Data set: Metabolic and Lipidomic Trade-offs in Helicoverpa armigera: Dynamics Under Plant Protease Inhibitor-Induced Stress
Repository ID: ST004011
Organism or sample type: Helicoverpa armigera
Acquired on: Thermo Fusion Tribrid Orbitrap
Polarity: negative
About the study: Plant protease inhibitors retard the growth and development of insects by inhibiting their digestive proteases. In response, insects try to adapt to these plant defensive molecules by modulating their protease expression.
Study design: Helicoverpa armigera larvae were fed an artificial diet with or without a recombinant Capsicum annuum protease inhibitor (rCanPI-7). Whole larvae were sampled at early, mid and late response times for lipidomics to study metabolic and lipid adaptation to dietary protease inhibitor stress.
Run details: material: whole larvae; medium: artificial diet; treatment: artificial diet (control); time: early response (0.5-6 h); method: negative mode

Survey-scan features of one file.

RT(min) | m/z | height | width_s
8.53 | 790.5220 | 1.3e4 | 21
8.53 | 458.8882 | 1.2e4 | 34
8.53 | 390.8915 | 9.6e3 | 36
8.53 | 555.2135 | 9.0e3 | 16
8.53 | 461.1442 | 8.5e3 | 9
8.56 | 400.9090 | 2.8e4 | 95
8.56 | 265.1477 | 2.5e4 | 21
8.56 | 834.5502 | 2.1e4 | 18
8.56 | 443.8971 | 1.2e4 | 82
8.56 | 629.3691 | 9.0e3 | 11
8.59 | 317.9510 | 2.3e4 | 107
8.59 | 681.4498 | 2.0e4 | 20
8.59 | 309.2797 | 1.4e4 | 18
8.59 | 447.3477 | 1.4e4 | 9
8.59 | 776.5442 | 1.1e4 | 18
8.59 | 691.1890 | 8.7e3 | 13
8.62 | 773.5306 | 5.3e4 | 29
8.62 | 1029.5917 | 4.5e4 | 13
8.62 | 879.5025 | 4.5e4 | 14
8.62 | 819.5587 | 3.6e4 | 23
8.62 | 841.5175 | 3.6e4 | 34
8.62 | 909.5052 | 2.7e4 | 14
8.62 | 1000.6149 | 1.6e4 | 9
8.62 | 864.5970 | 1.6e4 | 20
8.62 | 829.4869 | 1.4e4 | 21
8.62 | 1045.4789 | 1.2e4 | 27
8.62 | 1055.6131 | 1.2e4 | 7
8.62 | 409.2049 | 1.2e4 | 11
8.62 | 954.5301 | 9.5e3 | 13
8.65 | 479.2238 | 6.7e4 | 18
8.65 | 728.4874 | 3.1e4 | 23
8.65 | 691.4789 | 2.8e4 | 21
8.65 | 701.4725 | 1.9e4 | 16
8.65 | 657.4842 | 1.7e4 | 14
8.65 | 257.0517 | 1.1e4 | 117
8.65 | 769.4591 | 1.1e4 | 16
8.65 | 318.9519 | 1.0e4 | 37
8.68 | 860.5657 | 6.3e4 | 18
8.68 | 730.5029 | 4.7e4 | 18
8.68 | 816.5396 | 4.5e4 | 21
8.68 | 1075.5812 | 2.6e4 | 13
8.68 | 977.4920 | 1.7e4 | 29
8.68 | 831.4870 | 1.2e4 | 21
8.68 | 778.4203 | 1.1e4 | 41
8.68 | 837.4466 | 9.3e3 | 11
8.68 | 825.5093 | 8.9e3 | 16
8.68 | 928.5531 | 8.5e3 | 14
8.68 | 884.5269 | 8.4e3 | 11
8.71 | 818.5555 | 8.3e4 | 21
8.71 | 763.4985 | 2.5e4 | 27
8.71 | 980.5453 | 2.2e4 | 20
8.71 | 991.4769 | 1.8e4 | 9
8.71 | 1059.4648 | 1.5e4 | 16
8.71 | 886.5424 | 1.5e4 | 16
8.71 | 811.4936 | 1.1e4 | 23
8.71 | 960.4802 | 9.4e3 | 14
8.71 | 1015.4824 | 9.3e3 | 62
8.74 | 809.4879 | 5.0e4 | 20
8.74 | 607.4215 | 3.7e4 | 16
8.74 | 691.5031 | 3.5e4 | 16
8.74 | 912.5582 | 2.8e4 | 23
8.74 | 566.4506 | 2.7e4 | 43
8.74 | 727.4875 | 1.7e4 | 18
8.74 | 597.3925 | 1.7e4 | 16
8.74 | 729.4904 | 1.7e4 | 20
8.74 | 1048.5324 | 1.6e4 | 18
8.74 | 795.4750 | 1.1e4 | 14
8.74 | 519.4055 | 8.8e3 | 13
8.77 | 910.5423 | 4.2e4 | 18
8.77 | 978.5296 | 2.7e4 | 18
8.77 | 420.2501 | 1.2e4 | 324
8.77 | 820.5621 | 1.0e4 | 23
8.80 | 691.3109 | 1.3e4 | 14
8.80 | 713.2928 | 1.3e4 | 11
8.80 | 1114.5035 | 1.0e4 | 23
8.80 | 715.5367 | 9.2e3 | 9
8.83 | 565.4473 | 6.4e4 | 61
8.83 | 623.3235 | 3.1e4 | 16
8.83 | 613.3874 | 3.0e4 | 13
8.83 | 913.5616 | 1.5e4 | 20
8.83 | 1046.5168 | 1.5e4 | 21
8.83 | 691.4041 | 1.4e4 | 11
8.83 | 804.4822 | 1.3e4 | 23
8.83 | 981.5484 | 1.1e4 | 25
8.83 | 537.3584 | 9.0e3 | 11
8.86 | 619.4216 | 2.6e4 | 16
8.86 | 751.4877 | 1.7e4 | 11
8.86 | 819.4753 | 1.4e4 | 11
8.86 | 590.9022 | 1.3e4 | 57
8.86 | 725.8759 | 1.2e4 | 100
8.86 | 781.2807 | 1.0e4 | 7
8.86 | 808.8336 | 8.7e3 | 47
8.86 | 1182.4917 | 8.6e3 | 16
8.89 | 539.3411 | 8.7e4 | 18
8.89 | 707.3988 | 7.5e4 | 14
8.89 | 780.4821 | 3.3e4 | 23
8.89 | 343.9947 | 1.8e4 | 419
8.89 | 775.3853 | 1.7e4 | 9
8.89 | 523.0890 | 1.2e4 | 111
8.89 | 609.3925 | 1.2e4 | 16
8.89 | 598.3830 | 1.1e4 | 11
8.89 | 633.4358 | 1.1e4 | 18
8.89 | 729.3810 | 9.3e3 | 7
8.89 | 661.3934 | 8.8e3 | 11
8.92 | 782.4762 | 4.9e4 | 14
8.92 | 656.4016 | 3.5e4 | 16
8.92 | 753.3888 | 1.5e4 | 13
8.92 | 671.4999 | 9.8e3 | 32
8.95 | 957.4657 | 7.1e4 | 16
8.95 | 1093.4402 | 4.1e4 | 16
8.95 | 811.4624 | 3.0e4 | 16
8.95 | 1083.4123 | 1.5e4 | 14
8.95 | 840.4158 | 8.6e3 | 11
8.95 | 949.4347 | 8.6e3 | 9
8.98 | 721.4929 | 3.3e4 | 13
8.98 | 659.4661 | 3.3e4 | 45
8.98 | 1161.4280 | 3.2e4 | 16
8.98 | 743.4749 | 3.2e4 | 16
8.98 | 569.4794 | 3.0e4 | 38
8.98 | 879.4497 | 2.7e4 | 16
8.98 | 776.5450 | 2.2e4 | 16
8.98 | 947.4366 | 2.0e4 | 16
8.98 | 770.4949 | 1.4e4 | 11
9.01 | 1025.4528 | 5.4e4 | 16
9.01 | 767.4870 | 5.0e4 | 16
9.01 | 341.3059 | 3.7e4 | 18
9.01 | 495.4055 | 1.9e4 | 18
9.01 | 1015.4248 | 1.8e4 | 14
9.01 | 581.3518 | 1.7e4 | 27
9.01 | 806.4950 | 1.5e4 | 21
9.01 | 1151.3998 | 1.1e4 | 13
9.01 | 583.3643 | 1.0e4 | 13
9.01 | 805.4873 | 1.0e4 | 34
9.01 | 1151.7026 | 9.4e3 | 7
9.04 | 681.5430 | 2.2e4 | 27
9.04 | 933.4157 | 1.8e4 | 23
9.04 | 651.4367 | 1.2e4 | 32
9.04 | 1069.3904 | 1.2e4 | 34
9.07 | 729.4537 | 6.7e4 | 25
9.07 | 846.5292 | 3.7e4 | 14
9.07 | 758.4768 | 3.2e4 | 16
9.07 | 703.4380 | 3.1e4 | 43
9.07 | 796.5137 | 2.8e4 | 14
9.07 | 629.4549 | 2.4e4 | 23
9.07 | 864.5974 | 2.0e4 | 11
9.07 | 733.5140 | 1.5e4 | 16
9.07 | 787.4132 | 1.3e4 | 27
9.07 | 603.4394 | 1.1e4 | 52
9.07 | 459.8838 | 1.0e4 | 98
9.07 | 975.3870 | 9.9e3 | 36
9.07 | 826.4647 | 9.4e3 | 9
9.07 | 719.4249 | 9.1e3 | 27
9.10 | 635.4506 | 6.4e4 | 43
9.10 | 797.4411 | 4.1e4 | 21
9.10 | 865.4285 | 3.2e4 | 25
9.10 | 778.5028 | 1.6e4 | 16
9.10 | 839.4126 | 1.4e4 | 41
9.10 | 535.4369 | 1.2e4 | 36
9.10 | 907.4002 | 1.1e4 | 41
9.10 | 517.3899 | 1.1e4 | 16
9.10 | 776.8137 | 8.5e3 | 25
9.13 | 792.8599 | 4.1e4 | 63
9.13 | 589.9011 | 2.8e4 | 100
9.13 | 705.4194 | 2.5e4 | 13
9.13 | 771.4252 | 2.3e4 | 43
9.13 | 648.8527 | 2.3e4 | 100
9.13 | 636.8275 | 2.2e4 | 97
9.13 | 850.8185 | 1.9e4 | 64
9.13 | 704.8150 | 1.8e4 | 59
9.13 | 609.4852 | 1.8e4 | 20
9.13 | 772.8023 | 1.3e4 | 61
9.13 | 609.5210 | 1.2e4 | 11
9.13 | 435.8936 | 8.7e3 | 38
9.16 | 523.4367 | 6.4e4 | 29
9.16 | 627.4033 | 5.7e4 | 11
9.16 | 860.8471 | 2.8e4 | 57
9.16 | 469.9126 | 2.6e4 | 100
9.16 | 654.4224 | 1.8e4 | 13
9.16 | 1001.4030 | 1.5e4 | 21
9.16 | 784.8281 | 1.4e4 | 59
9.19 | 802.4642 | 5.4e4 | 13
9.19 | 870.4514 | 3.9e4 | 13
9.19 | 670.4983 | 3.5e4 | 47
9.19 | 589.2972 | 3.2e4 | 20
9.19 | 607.3918 | 2.3e4 | 13
9.19 | 1006.4260 | 1.7e4 | 13
9.19 | 716.8402 | 1.6e4 | 68
9.19 | 731.3976 | 1.1e4 | 14
9.19 | 1074.4138 | 1.1e4 | 7
9.22 | 635.5006 | 5.5e4 | 27
9.22 | 647.5005 | 4.5e4 | 18
9.22 | 617.4205 | 4.2e4 | 14
9.22 | 938.4389 | 2.9e4 | 13
9.22 | 797.4908 | 2.6e4 | 13
9.22 | 550.4467 | 2.3e4 | 7
9.22 | 689.4246 | 1.4e4 | 16
9.22 | 579.8722 | 1.3e4 | 95
9.22 | 791.5312 | 1.3e4 | 34
9.22 | 877.5454 | 1.2e4 | 21
9.22 | 609.3883 | 9.9e3 | 7
9.22 | 1001.6931 | 9.4e3 | 48
9.25 | 667.4798 | 5.9e4 | 16
9.25 | 890.5163 | 5.7e4 | 14
9.25 | 958.5033 | 3.4e4 | 14
9.25 | 657.4503 | 3.4e4 | 18
9.25 | 1026.4900 | 2.8e4 | 11
9.25 | 455.1017 | 2.6e4 | 116
9.25 | 715.5152 | 2.2e4 | 27
9.25 | 674.5194 | 1.6e4 | 13
9.25 | 1094.4777 | 1.5e4 | 13
9.25 | 749.3858 | 1.3e4 | 18
9.25 | 928.8347 | 1.2e4 | 52
9.25 | 820.5695 | 1.2e4 | 25
9.25 | 918.8057 | 1.1e4 | 29
9.25 | 933.4659 | 1.1e4 | 13
9.25 | 715.4885 | 8.4e3 | 14
9.28 | 781.4563 | 4.3e4 | 18
9.28 | 569.3516 | 4.2e4 | 16
9.28 | 502.8493 | 1.9e4 | 98
9.28 | 717.4715 | 1.2e4 | 16
9.28 | 1028.4683 | 1.1e4 | 18
9.28 | 774.7991 | 8.7e3 | 16
9.31 | 409.3110 | 6.6e4 | 30
9.31 | 683.4658 | 5.0e4 | 16
9.31 | 746.4979 | 2.4e4 | 16
9.31 | 942.5346 | 1.5e4 | 18
9.31 | 1171.4393 | 1.5e4 | 16
9.31 | 753.4165 | 9.2e3 | 14
9.34 | 881.5185 | 8.3e4 | 20
9.34 | 899.4901 | 7.4e4 | 18
9.34 | 926.5075 | 5.0e4 | 20
9.34 | 967.4776 | 4.2e4 | 13
9.34 | 710.4848 | 3.8e4 | 18
9.34 | 741.5522 | 3.0e4 | 16
9.34 | 1035.4649 | 2.8e4 | 11
9.34 | 1103.4525 | 2.6e4 | 13
9.34 | 617.4663 | 2.1e4 | 13
9.34 | 785.4880 | 1.7e4 | 13
9.34 | 775.4017 | 1.4e4 | 23
9.34 | 802.5604 | 1.4e4 | 138
9.37 | 629.4667 | 8.6e4 | 13
9.37 | 993.4932 | 5.4e4 | 22
9.37 | 807.4721 | 4.3e4 | 16
9.37 | 661.4819 | 4.0e4 | 16
9.37 | 555.4416 | 1.5e4 | 30
9.40 | 1061.4804 | 4.3e4 | 22
9.40 | 714.5112 | 4.0e4 | 30
9.40 | 1129.4680 | 3.2e4 | 22
9.40 | 571.4368 | 3.2e4 | 41
9.40 | 912.5581 | 2.7e4 | 20
9.40 | 980.5453 | 2.4e4 | 20
9.40 | 1197.4554 | 1.6e4 | 18
9.40 | 827.5639 | 1.4e4 | 102
9.40 | 1048.5326 | 1.1e4 | 16
9.40 | 915.4779 | 1.1e4 | 16
9.40 | 983.4649 | 9.8e3 | 13
9.40 | 722.4766 | 9.6e3 | 13
9.43 | 811.5037 | 5.4e4 | 23
9.43 | 707.4656 | 2.9e4 | 16
9.43 | 379.2684 | 1.8e4 | 118
9.43 | 563.4317 | 1.8e4 | 57
9.43 | 411.3842 | 1.5e4 | 16
9.43 | 759.4072 | 1.0e4 | 11
9.43 | 579.4628 | 9.3e3 | 61
9.46 | 667.4701 | 6.5e4 | 14
9.46 | 818.5555 | 5.7e4 | 23
9.46 | 705.5189 | 4.8e4 | 16
9.46 | 791.4776 | 2.7e4 | 16
9.46 | 765.5136 | 2.3e4 | 25
9.46 | 473.3635 | 1.5e4 | 11
9.46 | 647.4774 | 1.5e4 | 13
9.46 | 701.4984 | 1.5e4 | 7
9.46 | 445.3898 | 1.4e4 | 20
9.46 | 695.4942 | 1.3e4 | 9
9.46 | 819.5031 | 1.3e4 | 20
9.46 | 1057.4561 | 1.3e4 | 11
9.46 | 638.4633 | 9.8e3 | 22
9.46 | 886.5427 | 9.8e3 | 16
9.49 | 779.4310 | 6.4e4 | 25
9.49 | 735.5293 | 5.6e4 | 13
9.49 | 847.4180 | 3.6e4 | 21
9.49 | 611.4444 | 3.4e4 | 29
9.49 | 693.4502 | 3.2e4 | 21
9.49 | 915.4051 | 2.3e4 | 20
9.49 | 752.4485 | 2.2e4 | 14
9.49 | 983.3919 | 1.8e4 | 23
9.49 | 633.4263 | 1.8e4 | 21
9.49 | 696.4611 | 1.6e4 | 13
9.49 | 549.2199 | 1.5e4 | 18
9.49 | 701.4128 | 1.5e4 | 20
9.49 | 810.5289 | 1.5e4 | 16
9.49 | 1051.3800 | 1.4e4 | 23
9.49 | 769.4016 | 1.2e4 | 18
9.49 | 905.3764 | 1.1e4 | 9
9.49 | 735.4509 | 1.0e4 | 13
9.49 | 837.3890 | 9.9e3 | 14
9.49 | 1119.3667 | 9.7e3 | 20
9.49 | 587.4679 | 9.5e3 | 32
9.49 | 793.5835 | 9.5e3 | 20
9.52 | 707.5582 | 6.6e4 | 25
9.52 | 785.5063 | 6.3e4 | 14
9.52 | 853.4939 | 3.8e4 | 14
9.52 | 796.5131 | 2.9e4 | 18
9.52 | 820.4360 | 1.7e4 | 11
9.52 | 989.4684 | 1.6e4 | 14
9.52 | 1003.7085 | 1.1e4 | 59
9.52 | 581.3842 | 1.1e4 | 30
9.52 | 775.5474 | 1.0e4 | 20
9.52 | 829.5794 | 8.5e3 | 57
9.55 | 659.5006 | 6.2e4 | 14
9.55 | 756.4824 | 2.7e4 | 22
9.55 | 806.4986 | 2.4e4 | 18
9.55 | 581.4786 | 2.3e4 | 41
9.55 | 819.5994 | 1.5e4 | 27
9.55 | 838.5227 | 1.1e4 | 23
9.55 | 888.4226 | 9.4e3 | 9
9.55 | 551.4584 | 8.8e3 | 21
9.58 | 811.4746 | 4.5e4 | 14
9.58 | 837.4899 | 4.1e4 | 16
9.58 | 879.4624 | 2.9e4 | 11
9.58 | 789.4615 | 2.3e4 | 18
9.58 | 692.4742 | 2.2e4 | 16
9.58 | 947.4497 | 1.9e4 | 13
9.58 | 655.4217 | 1.6e4 | 9
9.58 | 973.4646 | 1.5e4 | 13
9.58 | 1015.4372 | 1.3e4 | 13
9.58 | 862.5826 | 1.0e4 | 13
9.58 | 757.3913 | 1.0e4 | 11
9.58 | 651.4843 | 9.3e3 | 20
9.61 | 665.4551 | 3.1e4 | 16
9.61 | 905.4776 | 2.4e4 | 16
9.61 | 1135.7080 | 2.2e4 | 11
9.61 | 840.5003 | 1.8e4 | 18
9.61 | 762.5655 | 1.6e4 | 13
9.61 | 675.4839 | 1.4e4 | 21
9.61 | 740.4873 | 1.3e4 | 9
9.61 | 563.3744 | 8.7e3 | 7
9.64 | 797.4911 | 6.3e4 | 13
9.64 | 381.3372 | 4.1e4 | 18
9.64 | 537.4524 | 3.4e4 | 25
9.64 | 423.3090 | 3.3e4 | 16
9.64 | 766.5024 | 3.0e4 | 16
9.64 | 850.4854 | 2.7e4 | 20
9.64 | 759.5381 | 2.3e4 | 21
9.64 | 1001.4530 | 2.0e4 | 11
9.64 | 617.4407 | 1.9e4 | 22
9.64 | 1133.6927 | 1.8e4 | 9
9.64 | 791.5680 | 1.4e4 | 21
9.64 | 908.4884 | 1.2e4 | 14
9.64 | 491.2963 | 1.1e4 | 16
9.64 | 855.4494 | 9.8e3 | 9
9.67 | 521.4210 | 5.3e4 | 23
9.67 | 745.4919 | 4.8e4 | 16
9.67 | 865.4784 | 4.2e4 | 13
9.67 | 778.4640 | 3.1e4 | 14
9.67 | 933.4656 | 2.5e4 | 11
9.67 | 1163.4422 | 2.4e4 | 7
9.67 | 881.4661 | 2.1e4 | 11
9.67 | 747.5293 | 2.0e4 | 18
9.67 | 663.4817 | 1.7e4 | 34
9.67 | 1017.4411 | 1.6e4 | 7
9.67 | 1069.4403 | 1.3e4 | 7
9.67 | 697.4932 | 1.2e4 | 14
9.67 | 719.4738 | 1.2e4 | 11
9.67 | 982.4258 | 1.0e4 | 7
9.67 | 1085.4273 | 1.0e4 | 7
9.67 | 803.5649 | 9.4e3 | 43
9.70 | 780.5185 | 8.6e4 | 14
9.70 | 959.4814 | 5.2e4 | 11
9.70 | 1027.4685 | 4.3e4 | 11
9.70 | 723.5089 | 3.4e4 | 18
9.70 | 828.4804 | 3.0e4 | 11
9.70 | 868.5356 | 2.8e4 | 13
9.70 | 1095.4553 | 2.7e4 | 9
9.70 | 813.4789 | 2.5e4 | 11
9.70 | 846.4513 | 2.1e4 | 14
9.70 | 817.5837 | 2.0e4 | 18
9.70 | 519.4055 | 1.6e4 | 25
9.70 | 643.5309 | 1.5e4 | 27
9.70 | 896.4677 | 1.5e4 | 13
9.70 | 949.4534 | 1.3e4 | 7
9.70 | 914.4382 | 1.1e4 | 9
9.70 | 579.4394 | 1.1e4 | 32
9.70 | 744.5244 | 1.0e4 | 12
9.70 | 388.1176 | 9.9e3 | 88
9.70 | 776.5513 | 9.7e3 | 14
9.73 | 866.5163 | 6.4e4 | 11
9.73 | 547.4368 | 3.9e4 | 23
9.73 | 934.5033 | 3.4e4 | 11
9.73 | 446.3763 | 3.2e4 | 5
9.73 | 563.4682 | 3.0e4 | 28
9.73 | 807.5031 | 2.4e4 | 11
9.73 | 984.5200 | 2.4e4 | 9
9.73 | 731.4876 | 2.2e4 | 14
9.73 | 1002.4905 | 2.0e4 | 9
9.73 | 651.3547 | 1.8e4 | 7
9.73 | 1070.4776 | 1.4e4 | 7
9.73 | 405.2028 | 1.1e4 | 73
9.73 | 848.5065 | 8.9e3 | 14
9.76 | 845.5187 | 6.8e4 | 9
